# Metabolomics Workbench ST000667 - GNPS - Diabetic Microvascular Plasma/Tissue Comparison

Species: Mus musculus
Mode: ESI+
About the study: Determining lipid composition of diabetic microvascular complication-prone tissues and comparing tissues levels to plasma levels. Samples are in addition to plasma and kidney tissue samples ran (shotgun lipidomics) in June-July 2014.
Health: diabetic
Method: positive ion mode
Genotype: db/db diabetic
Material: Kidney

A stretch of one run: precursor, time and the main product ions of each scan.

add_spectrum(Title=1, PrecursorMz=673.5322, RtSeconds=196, mzs=[329.2435, 367.2901, 389.2560, 389.2839, 631.5156, 673.5351], intensities=[999, 65, 56, 60, 102, 474])

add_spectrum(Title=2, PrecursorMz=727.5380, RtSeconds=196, mzs=[309.2113, 323.2257, 327.2204, 341.2360, 383.2482, 443.2680, 607.4953, 667.5162, 685.5281, 727.5397], intensities=[108, 139, 44, 73, 78, 260, 174, 999, 42, 94])

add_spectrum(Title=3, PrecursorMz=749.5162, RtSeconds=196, mzs=[367.2740, 391.2112, 405.2289, 405.3009, 465.2477, 497.2863, 615.4557, 615.4840, 629.4794, 647.4866, 647.5110, 689.4913, 689.5172, 707.5050, 749.5143], intensities=[39, 94, 299, 62, 391, 46, 127, 169, 960, 87, 139, 804, 408, 72, 999])

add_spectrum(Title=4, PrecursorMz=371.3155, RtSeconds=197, mzs=[59.0633, 116.9709, 118.9934, 129.0583, 135.1186, 147.0653, 148.8945, 195.0345, 250.9930, 268.9420, 311.0013, 311.0107, 326.3231, 328.9978, 329.0200, 330.2435, 353.0445, 371.3183], intensities=[263, 341, 99, 51, 70, 73, 55, 999, 48, 185, 266, 160, 82, 137, 94, 151, 85, 44])

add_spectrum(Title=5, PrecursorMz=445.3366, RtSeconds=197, mzs=[59.0629, 195.0302, 195.0450, 207.0300, 324.2295, 325.2385, 342.2428, 343.2454, 385.2436, 385.2740, 427.3366], intensities=[158, 52, 208, 107, 134, 999, 69, 207, 293, 146, 231])

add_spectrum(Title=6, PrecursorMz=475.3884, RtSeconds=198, mzs=[59.0656, 195.0371, 217.0230, 251.0478, 307.1121, 363.1759, 393.3033, 402.3461, 415.2464, 419.2258, 475.3951], intensities=[173, 627, 189, 152, 674, 999, 64, 129, 327, 263, 344])

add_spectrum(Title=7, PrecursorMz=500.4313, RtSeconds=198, mzs=[339.2037, 399.2621, 442.2896, 483.3361, 500.4263], intensities=[327, 84, 59, 31, 999])

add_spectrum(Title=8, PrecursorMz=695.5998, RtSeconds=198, mzs=[217.0177, 351.3086, 411.0442, 580.5486, 635.4902, 695.6005], intensities=[273, 999, 308, 52, 108, 384])

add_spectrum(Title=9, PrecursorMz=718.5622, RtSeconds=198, mzs=[184.0715, 184.0820, 329.2487, 373.2934, 434.0312, 513.4025, 603.5243, 683.4985], intensities=[194, 389, 520, 369, 199, 649, 939, 999])

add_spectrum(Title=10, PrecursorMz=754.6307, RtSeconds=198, mzs=[470.3587, 694.5028, 754.6251], intensities=[74, 90, 999])

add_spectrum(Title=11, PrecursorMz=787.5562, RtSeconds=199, mzs=[184.0715, 309.2053, 314.2667, 383.2545, 443.2564, 443.2694, 503.3123, 607.5042, 667.5161, 667.5393, 727.4461, 727.4739, 727.5526, 769.4895], intensities=[130, 126, 212, 94, 151, 543, 161, 118, 918, 185, 129, 999, 645, 298])

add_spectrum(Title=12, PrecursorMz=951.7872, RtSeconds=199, mzs=[309.2067, 607.5049, 667.4678, 667.5146, 685.5220], intensities=[64, 276, 63, 999, 85])

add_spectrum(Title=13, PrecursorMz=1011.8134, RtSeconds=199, mzs=[667.5120, 726.4899, 727.5364, 727.5668, 891.4495, 893.4818, 951.6905, 951.7087, 951.7361, 951.8077], intensities=[999, 81, 81, 40, 67, 67, 154, 115, 139, 208])

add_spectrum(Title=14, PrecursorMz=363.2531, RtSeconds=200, mzs=[57.0732, 72.0888, 95.0832, 140.9867, 149.0206, 201.0467, 242.9947, 245.1945, 247.1361, 254.2625, 259.0009, 259.1093, 272.2697, 303.1847, 328.2915, 328.3163, 346.3080, 363.2480], intensities=[148, 68, 62, 55, 596, 81, 72, 81, 54, 256, 55, 55, 57, 200, 999, 42, 621, 164])

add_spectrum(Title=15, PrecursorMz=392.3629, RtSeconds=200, mzs=[59.0635, 123.1179, 149.0243, 150.0257, 167.0339, 289.9601, 343.2580, 351.2938, 356.2948, 375.2982, 392.3622], intensities=[999, 99, 220, 72, 61, 47, 54, 99, 60, 97, 166])

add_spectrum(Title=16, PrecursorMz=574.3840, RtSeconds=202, mzs=[104.1084, 195.0379, 197.0878, 227.1161, 412.0453, 497.3277, 514.2583, 515.3096, 530.1957], intensities=[49, 162, 91, 44, 65, 43, 197, 999, 208])

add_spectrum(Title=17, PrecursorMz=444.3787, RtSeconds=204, mzs=[59.0645, 135.1145, 172.9596, 217.9647, 250.1811, 310.2104, 315.1792, 324.2289, 342.2477, 386.2510, 409.3216, 409.3373, 427.3042, 444.3801], intensities=[334, 69, 208, 29, 445, 35, 184, 596, 384, 116, 120, 40, 418, 999])

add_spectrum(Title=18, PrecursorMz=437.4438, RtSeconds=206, mzs=[58.0715, 59.0630, 98.9725, 123.1162, 149.0149, 195.0369, 256.9641, 272.9702, 274.9792, 314.9801, 355.2589, 355.2704, 377.2522, 419.3432, 437.4440], intensities=[64, 320, 33, 36, 40, 107, 789, 36, 272, 39, 41, 137, 212, 45, 999])

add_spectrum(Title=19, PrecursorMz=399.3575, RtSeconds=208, mzs=[57.0728, 59.0628, 98.9782, 101.0966, 123.1164, 128.9604, 143.0085, 173.0934, 174.9373, 180.9795, 199.0726, 217.0078, 232.9782, 256.9631, 258.9409, 274.9804, 299.1624, 338.9663, 339.2118, 356.9698, 356.9829, 381.3073], intensities=[88, 980, 67, 97, 51, 49, 48, 49, 67, 70, 555, 81, 99, 343, 49, 82, 718, 999, 45, 64, 131, 282])

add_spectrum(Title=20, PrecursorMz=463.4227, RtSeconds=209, mzs=[59.0627, 73.0454, 123.1190, 147.0652, 195.0301, 195.0387, 256.0490, 269.1491, 269.2175, 296.9486, 314.9816, 324.2854, 338.9545, 341.0155, 342.0207, 382.9990, 390.3407, 428.2948, 430.0724, 430.0988, 446.1074, 463.4268], intensities=[70, 16, 50, 16, 27, 16, 41, 31, 42, 22, 80, 23, 47, 59, 118, 38, 66, 53, 66, 159, 139, 999])

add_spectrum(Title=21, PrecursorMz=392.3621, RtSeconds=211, mzs=[59.0630, 123.1164, 149.0234, 150.0260, 167.0343, 271.9391, 289.9520, 355.7989, 356.2848, 375.3396], intensities=[999, 99, 459, 216, 80, 147, 69, 47, 43, 57])

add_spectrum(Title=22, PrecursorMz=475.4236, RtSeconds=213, mzs=[59.0620, 119.0842, 195.0370, 220.9231, 251.0433, 295.1978, 307.1142, 310.9306, 363.1668, 363.1873, 385.0651, 393.2959, 393.3180, 402.3389, 414.9490, 419.2350, 419.2475, 458.0509, 475.4229], intensities=[21, 15, 26, 20, 22, 31, 32, 32, 23, 81, 27, 199, 27, 343, 28, 28, 16, 39, 999])

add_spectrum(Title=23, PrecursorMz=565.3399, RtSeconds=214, mzs=[116.9673, 195.0360, 310.9998, 329.0069, 353.0409, 371.0543], intensities=[53, 513, 65, 152, 41, 999])

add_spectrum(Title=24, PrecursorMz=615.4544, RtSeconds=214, mzs=[89.0618, 133.0851, 177.1134, 199.1254, 221.1476, 606.9435, 615.4520], intensities=[33, 110, 69, 46, 24, 381, 999])

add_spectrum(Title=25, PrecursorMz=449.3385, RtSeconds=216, mzs=[59.0631, 195.0407, 212.9708, 238.9542, 282.9650, 322.9533, 406.9803, 431.0162, 431.3474, 432.3416], intensities=[999, 311, 61, 54, 140, 112, 126, 43, 43, 130])

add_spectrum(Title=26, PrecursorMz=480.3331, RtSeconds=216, mzs=[89.0628, 149.0458, 195.0338, 207.0337, 223.0668, 281.0501, 281.2002, 286.3110, 315.9849, 339.2905, 355.0700, 360.0285, 436.2700, 450.2852, 450.3107, 451.2936, 463.1259, 463.4003, 463.4308, 480.3331], intensities=[66, 26, 30, 21, 107, 173, 36, 49, 26, 44, 81, 41, 130, 107, 46, 97, 93, 501, 77, 999])

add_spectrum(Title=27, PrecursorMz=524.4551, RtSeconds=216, mzs=[59.0645, 139.0360, 177.1100, 184.0746, 400.9865, 451.2201, 489.3877, 489.4054, 507.3170, 507.4195, 507.4320], intensities=[133, 81, 46, 375, 69, 367, 306, 382, 156, 999, 169])

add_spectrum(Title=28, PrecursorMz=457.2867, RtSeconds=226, mzs=[59.0628, 232.9800, 246.1058, 248.8543, 256.9695, 292.9976, 293.0254, 310.0725, 323.2270, 332.9995, 341.2358, 374.9449, 375.0174, 396.9869, 397.0079, 397.2690, 413.0794, 457.2866], intensities=[55, 104, 76, 46, 73, 116, 50, 68, 773, 35, 529, 75, 56, 335, 39, 213, 59, 999])

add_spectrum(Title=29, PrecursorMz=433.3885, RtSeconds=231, mzs=[59.0649, 59.0731, 116.9673, 119.0855, 195.0358, 196.0412, 239.0010, 314.9858, 327.0317, 345.0531, 351.0923], intensities=[307, 77, 216, 54, 999, 140, 489, 295, 90, 741, 94])

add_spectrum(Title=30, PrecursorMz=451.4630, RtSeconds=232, mzs=[59.0628, 84.0796, 89.0582, 123.1176, 134.0884, 137.0573, 155.1065, 215.1295, 312.3265, 328.9935, 347.3196, 348.3140, 378.3668, 378.3805, 390.3401, 391.2664, 451.4597], intensities=[76, 36, 12, 32, 18, 18, 10, 6, 7, 14, 29, 105, 23, 30, 15, 31, 999])

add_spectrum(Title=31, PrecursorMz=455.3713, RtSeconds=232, mzs=[59.0617, 149.0114, 207.0763, 235.1066, 261.1060, 264.0744, 266.9478, 323.0136, 334.9113, 352.0595, 374.9382, 394.9741, 395.2405, 455.3758], intensities=[47, 447, 351, 187, 493, 496, 199, 439, 372, 229, 197, 485, 486, 999])

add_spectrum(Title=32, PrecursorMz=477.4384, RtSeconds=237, mzs=[59.0642, 123.1185, 195.0371, 200.1680, 234.8871, 282.0730, 312.9191, 338.2943, 374.9156, 404.3474, 404.3688, 414.9941, 417.2483, 459.3000, 460.2811, 477.4419], intensities=[27, 45, 110, 18, 32, 14, 30, 31, 65, 192, 63, 9, 26, 36, 27, 999])

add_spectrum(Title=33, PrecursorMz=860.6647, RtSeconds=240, mzs=[133.0886, 184.0755, 658.4883, 677.4635, 782.5157, 783.5045, 801.4448, 825.6057, 842.4886, 842.5659, 842.6249, 843.5264, 843.6242, 843.6587, 857.7932, 860.6587], intensities=[39, 87, 63, 137, 47, 268, 45, 22, 33, 33, 33, 16, 38, 11, 33, 999])

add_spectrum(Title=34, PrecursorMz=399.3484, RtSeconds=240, mzs=[55.0569, 57.0734, 59.0642, 101.0968, 123.1154, 180.9819, 192.0947, 199.0745, 216.9532, 217.0162, 256.9633, 274.9740, 278.9332, 279.0605, 294.9540, 299.1685, 338.9680, 356.9767, 364.3519, 381.3255, 399.3461], intensities=[29, 54, 178, 39, 81, 32, 23, 224, 24, 24, 266, 61, 28, 28, 29, 278, 547, 171, 42, 54, 999])

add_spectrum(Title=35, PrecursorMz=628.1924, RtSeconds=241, mzs=[223.0631, 266.9967, 281.0518, 285.0053, 297.0827, 299.0609, 341.0176, 355.0694, 359.0277, 371.1015, 429.0890, 445.1193, 593.1548, 611.1588, 628.1904], intensities=[221, 138, 171, 56, 99, 45, 155, 917, 52, 999, 189, 232, 82, 52, 492])

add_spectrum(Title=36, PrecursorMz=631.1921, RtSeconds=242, mzs=[223.0684, 224.0631, 225.0612, 268.9934, 343.0068, 344.0145, 355.0645, 356.0750, 357.0661, 357.0836, 358.0696, 371.1032, 372.1090, 373.1006, 374.1015, 432.0781, 446.1236, 447.1164, 448.1120, 586.8685, 596.1597, 631.1899], intensities=[90, 103, 150, 176, 60, 111, 151, 370, 281, 85, 401, 157, 376, 315, 415, 123, 122, 122, 284, 125, 89, 999])

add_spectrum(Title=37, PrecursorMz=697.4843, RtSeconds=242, mzs=[430.3650, 503.4588], intensities=[66, 999])

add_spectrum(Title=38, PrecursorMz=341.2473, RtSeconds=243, mzs=[59.0607, 71.0573, 91.0538, 95.0868, 97.1030, 117.0205, 119.0906, 133.1011, 165.0716, 166.0813, 175.1442, 215.0296, 221.0112, 228.0905, 253.2525, 263.2332, 281.2375, 281.2544, 289.2910, 324.2904, 324.3288, 341.2451], intensities=[50, 73, 82, 42, 96, 70, 71, 75, 138, 56, 43, 126, 96, 130, 999, 105, 181, 797, 110, 155, 640, 984])

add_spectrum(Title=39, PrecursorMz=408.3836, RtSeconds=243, mzs=[113.1345, 121.1053, 149.0234, 167.0328, 279.1629, 373.3434, 391.2827, 391.3577, 408.3834], intensities=[61, 44, 999, 153, 116, 44, 430, 515, 358])

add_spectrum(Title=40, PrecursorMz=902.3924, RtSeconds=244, mzs=[649.2090, 689.2406, 767.2862, 807.3168, 885.3614, 902.3890], intensities=[44, 52, 128, 103, 999, 96])

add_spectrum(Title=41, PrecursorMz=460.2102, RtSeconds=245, mzs=[83.0489, 91.0550, 91.0604, 119.0875, 167.0803, 227.0439, 377.0610, 453.0851, 455.1093], intensities=[172, 316, 288, 999, 49, 57, 805, 241, 482])

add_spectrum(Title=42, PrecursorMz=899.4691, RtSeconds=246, mzs=[890.3672, 891.3729, 892.3836, 893.3702], intensities=[52, 999, 78, 78])

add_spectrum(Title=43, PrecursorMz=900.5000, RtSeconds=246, mzs=[882.5641, 883.3463, 885.3293, 891.3501, 891.3782, 892.3516, 892.3864, 893.3597, 893.3934], intensities=[106, 159, 371, 266, 999, 365, 756, 319, 160])

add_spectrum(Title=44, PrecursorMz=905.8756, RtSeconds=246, mzs=[768.2855, 770.2942, 810.3230, 885.3627, 886.3656, 887.3712, 888.3733, 905.8723], intensities=[44, 59, 47, 225, 340, 156, 999, 98])

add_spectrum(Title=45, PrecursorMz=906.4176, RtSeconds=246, mzs=[770.2955, 885.3645, 886.3677, 887.3689, 888.3714, 889.3754], intensities=[40, 79, 219, 196, 139, 999])

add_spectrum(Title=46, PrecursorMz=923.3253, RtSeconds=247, mzs=[767.2853, 885.3600, 886.3683, 902.3937, 903.4020, 907.3268, 907.3636, 908.3624, 923.3179], intensities=[46, 431, 146, 72, 41, 25, 25, 28, 999])

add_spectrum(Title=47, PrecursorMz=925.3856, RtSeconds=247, mzs=[885.3671, 886.3665, 887.3864, 904.8452, 907.3472, 923.3504], intensities=[58, 151, 52, 123, 999, 47])

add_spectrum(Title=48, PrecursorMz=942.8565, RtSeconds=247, mzs=[59.0623, 552.4107, 885.3532, 885.3914, 904.3336, 942.8577], intensities=[41, 141, 320, 89, 999, 312])

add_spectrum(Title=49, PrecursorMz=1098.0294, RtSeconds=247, mzs=[885.3634, 886.3659, 902.3880, 902.8859, 903.3843], intensities=[999, 640, 163, 57, 85])

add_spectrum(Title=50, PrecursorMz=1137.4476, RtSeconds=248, mzs=[195.0361, 253.0895, 885.3607, 943.4124, 1137.4392], intensities=[119, 300, 42, 999, 248])

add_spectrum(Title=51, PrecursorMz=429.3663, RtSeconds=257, mzs=[59.0633, 116.9668, 195.0356, 322.9581, 329.0092, 371.0529, 383.3317], intensities=[374, 158, 288, 64, 134, 999, 69])

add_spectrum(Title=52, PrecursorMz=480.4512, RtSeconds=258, mzs=[58.0694, 59.0609, 59.0674, 127.0720, 195.0402, 223.0614, 225.0498, 281.0532, 281.1537, 286.3064, 297.0931, 334.0168, 355.0688, 371.1077, 373.1250, 445.1176, 445.3216, 463.1213, 463.3819, 463.4099, 480.4553], intensities=[53, 212, 124, 78, 160, 526, 230, 674, 39, 155, 297, 126, 606, 89, 89, 97, 808, 148, 445, 49, 999])

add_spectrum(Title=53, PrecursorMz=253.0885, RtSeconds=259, mzs=[59.0629, 116.9683, 134.9778, 195.0360, 253.0881], intensities=[390, 636, 62, 999, 115])

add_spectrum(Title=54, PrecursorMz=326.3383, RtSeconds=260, mzs=[59.0478, 59.0657, 74.0584, 117.0890, 119.0835, 175.1279, 221.9711, 284.2970, 307.9763, 309.2085, 309.2309, 309.2706, 326.3416], intensities=[18, 12, 17, 25, 17, 21, 12, 118, 27, 27, 68, 27, 999])

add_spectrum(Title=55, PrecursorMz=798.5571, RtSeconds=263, mzs=[184.0742, 459.2716, 460.2735, 489.3496, 639.4902, 657.5095, 737.5522, 737.5897, 738.5747, 739.4557, 780.5408, 780.5642, 780.5972, 798.5568], intensities=[143, 22, 30, 19, 73, 31, 24, 18, 454, 18, 125, 48, 22, 999])

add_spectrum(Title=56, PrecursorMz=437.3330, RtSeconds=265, mzs=[59.0649, 377.2732, 395.2801], intensities=[41, 999, 330])

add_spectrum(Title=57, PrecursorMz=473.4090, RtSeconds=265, mzs=[59.0640, 116.9676, 134.9767, 195.0349, 195.0460, 237.0857, 279.0977, 415.0607], intensities=[441, 285, 56, 826, 201, 663, 999, 292])

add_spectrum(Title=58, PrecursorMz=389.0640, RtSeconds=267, mzs=[116.9680, 134.9780, 195.0358, 371.0537, 389.0630], intensities=[311, 49, 999, 211, 67])

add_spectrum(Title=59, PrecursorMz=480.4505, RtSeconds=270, mzs=[59.0649, 127.0747, 195.0399, 207.0269, 223.0625, 268.9742, 281.0455, 297.0839, 299.0722, 301.0593, 355.0678, 373.0972, 402.3162, 420.3382], intensities=[65, 95, 118, 40, 272, 92, 94, 73, 194, 49, 53, 380, 450, 999])

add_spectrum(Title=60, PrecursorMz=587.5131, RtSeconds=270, mzs=[81.0710, 123.1131, 195.0281, 250.1719, 250.1874, 349.3613, 514.4230, 527.2173, 587.5112], intensities=[22, 55, 26, 29, 29, 23, 205, 28, 999])
